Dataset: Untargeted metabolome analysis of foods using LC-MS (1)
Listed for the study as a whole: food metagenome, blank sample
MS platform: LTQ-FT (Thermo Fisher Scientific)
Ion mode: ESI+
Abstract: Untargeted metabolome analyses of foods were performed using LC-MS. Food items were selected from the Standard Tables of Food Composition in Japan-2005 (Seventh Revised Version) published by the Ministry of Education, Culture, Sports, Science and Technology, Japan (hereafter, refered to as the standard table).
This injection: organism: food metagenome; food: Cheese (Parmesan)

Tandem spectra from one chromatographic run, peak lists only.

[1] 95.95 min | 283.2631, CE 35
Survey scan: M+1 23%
171.036; 5 | 185.123; 7 | 199.130; 12 | 213.106; 10 | 227.075; 7 | 247.228; 22 | 265.186; 100

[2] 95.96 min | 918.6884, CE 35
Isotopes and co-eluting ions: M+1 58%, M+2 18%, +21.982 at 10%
576.503; 21 | 577.460; 17 | 579.448; 13 | 595.143; 8 | 624.920; 12 | 740.097; 15 | 802.661; 9 | 869.135; 9 | 900.467; 39 | 901.529; 100

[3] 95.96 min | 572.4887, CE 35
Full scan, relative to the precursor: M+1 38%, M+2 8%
299.279; 21 | 327.224; 66 | 328.343; 15 | 355.339; 12 | 383.354; 29 | 384.372; 11 | 411.409; 14 | 412.489; 5 | 439.414; 100 | 440.430; 30

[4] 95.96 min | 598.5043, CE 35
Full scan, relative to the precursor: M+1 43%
299.334; 66 | 327.250; 32 | 355.394; 18 | 381.295; 23 | 409.403; 36 | 411.464; 19 | 437.474; 65 | 465.495; 100 | 581.015; 7 | 581.643; 20

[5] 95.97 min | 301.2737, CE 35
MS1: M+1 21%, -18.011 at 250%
106.890; 5 | 245.236; 6 | 283.127; 100 | 290.792; 7

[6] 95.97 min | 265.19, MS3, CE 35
149.030; 5 | 163.029; 6 | 165.082; 5 | 177.234; 6 | 191.251; 4 | 247.219; 100

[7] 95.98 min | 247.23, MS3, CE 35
93.146; 26 | 109.056; 40 | 121.098; 28 | 135.080; 70 | 149.183; 97 | 163.121; 91 | 165.053; 60 | 177.132; 100 | 191.097; 78 | 205.242; 41

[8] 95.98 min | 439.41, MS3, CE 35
136.882; 18 | 154.927; 69 | 178.575; 5 | 183.223; 21 | 211.040; 100 | 229.026; 13

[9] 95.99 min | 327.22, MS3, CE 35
94.875; 6 | 98.980; 23 | 155.056; 100 | 173.211; 7

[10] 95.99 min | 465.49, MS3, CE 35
155.296; 8 | 162.906; 8 | 201.395; 14 | 219.389; 11 | 237.189; 7 | 247.260; 10 | 257.069; 9 | 265.365; 100 | 321.493; 21 | 391.523; 10

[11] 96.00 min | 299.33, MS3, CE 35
98.874; 40 | 109.238; 45 | 126.907; 100 | 255.701; 62

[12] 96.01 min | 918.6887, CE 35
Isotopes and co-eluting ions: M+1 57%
494.681; 11 | 558.537; 18 | 576.715; 72 | 577.677; 16 | 647.509; 17 | 755.895; 13 | 809.710; 9 | 882.801; 17 | 900.559; 100 | 901.212; 8

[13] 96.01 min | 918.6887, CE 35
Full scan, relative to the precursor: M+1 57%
383.205; 8 | 532.078; 15 | 559.584; 13 | 576.669; 44 | 577.599; 68 | 594.266; 11 | 621.453; 12 | 675.594; 7 | 900.462; 24 | 901.573; 100

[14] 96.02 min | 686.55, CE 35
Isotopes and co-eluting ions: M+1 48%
355.318; 100 | 356.324; 17 | 381.301; 20 | 383.393; 78 | 426.438; 28 | 521.531; 45 | 549.489; 78 | 566.036; 44 | 566.751; 59 | 637.415; 74

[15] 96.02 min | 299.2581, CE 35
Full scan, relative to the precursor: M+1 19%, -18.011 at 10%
281.240; 100

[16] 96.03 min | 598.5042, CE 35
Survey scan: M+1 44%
299.284; 68 | 327.400; 33 | 353.343; 8 | 355.394; 21 | 381.394; 27 | 409.433; 26 | 411.379; 13 | 437.371; 67 | 465.424; 100 | 581.550; 28

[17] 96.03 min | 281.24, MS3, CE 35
164.870; 9 | 167.064; 10 | 175.072; 17 | 179.064; 18 | 193.270; 10 | 207.123; 12 | 211.094; 9 | 221.172; 9 | 245.299; 69 | 263.305; 100

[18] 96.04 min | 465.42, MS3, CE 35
155.179; 27 | 162.889; 24 | 165.343; 44 | 183.311; 33 | 209.381; 47 | 219.300; 48 | 229.243; 35 | 236.984; 31 | 247.123; 19 | 265.313; 100

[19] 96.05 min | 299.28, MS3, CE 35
98.972; 68 | 107.097; 18 | 126.933; 100 | 172.877; 17

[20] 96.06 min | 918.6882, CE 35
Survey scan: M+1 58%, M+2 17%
287.055; 4 | 576.464; 28 | 577.164; 5 | 594.435; 9 | 596.641; 5 | 639.756; 7 | 738.595; 8 | 900.073; 24 | 900.693; 100

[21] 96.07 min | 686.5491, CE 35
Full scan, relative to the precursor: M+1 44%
355.302; 100 | 381.323; 28 | 383.338; 72 | 409.395; 37 | 411.453; 21 | 521.547; 33 | 549.500; 67 | 566.587; 70 | 567.633; 34 | 637.481; 71

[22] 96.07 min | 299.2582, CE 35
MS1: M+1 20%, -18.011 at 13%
281.177; 100

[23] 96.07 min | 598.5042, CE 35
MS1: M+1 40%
299.219; 74 | 327.253; 29 | 353.437; 10 | 355.343; 27 | 381.292; 27 | 383.344; 9 | 409.502; 36 | 437.443; 71 | 465.404; 100 | 581.417; 33

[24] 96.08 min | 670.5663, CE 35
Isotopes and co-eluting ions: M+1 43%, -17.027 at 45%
356.326; 18 | 384.349; 10 | 399.411; 13 | 539.617; 23 | 566.565; 19 | 567.576; 27 | 589.406; 10 | 653.373; 12 | 654.399; 39 | 655.370; 100

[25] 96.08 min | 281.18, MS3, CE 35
97.084; 7 | 134.986; 6 | 165.077; 5 | 179.077; 7 | 181.134; 5 | 193.189; 7 | 207.145; 6 | 211.090; 5 | 245.292; 34 | 263.296; 100

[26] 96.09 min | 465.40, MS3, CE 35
131.117; 9 | 142.377; 25 | 154.897; 26 | 223.880; 5 | 247.370; 16 | 265.193; 100

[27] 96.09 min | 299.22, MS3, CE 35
99.107; 25 | 127.194; 100

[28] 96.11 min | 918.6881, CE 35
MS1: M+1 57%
336.321; 5 | 523.613; 4 | 576.480; 30 | 594.206; 7 | 605.624; 10 | 647.589; 4 | 787.624; 7 | 817.791; 16 | 899.836; 10 | 900.754; 100

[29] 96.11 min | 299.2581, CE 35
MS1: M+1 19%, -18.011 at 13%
281.212; 100

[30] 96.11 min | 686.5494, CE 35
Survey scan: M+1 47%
355.338; 100 | 356.297; 17 | 381.348; 19 | 383.345; 26 | 409.460; 36 | 411.491; 26 | 521.561; 24 | 549.646; 75 | 566.654; 58 | 637.589; 60
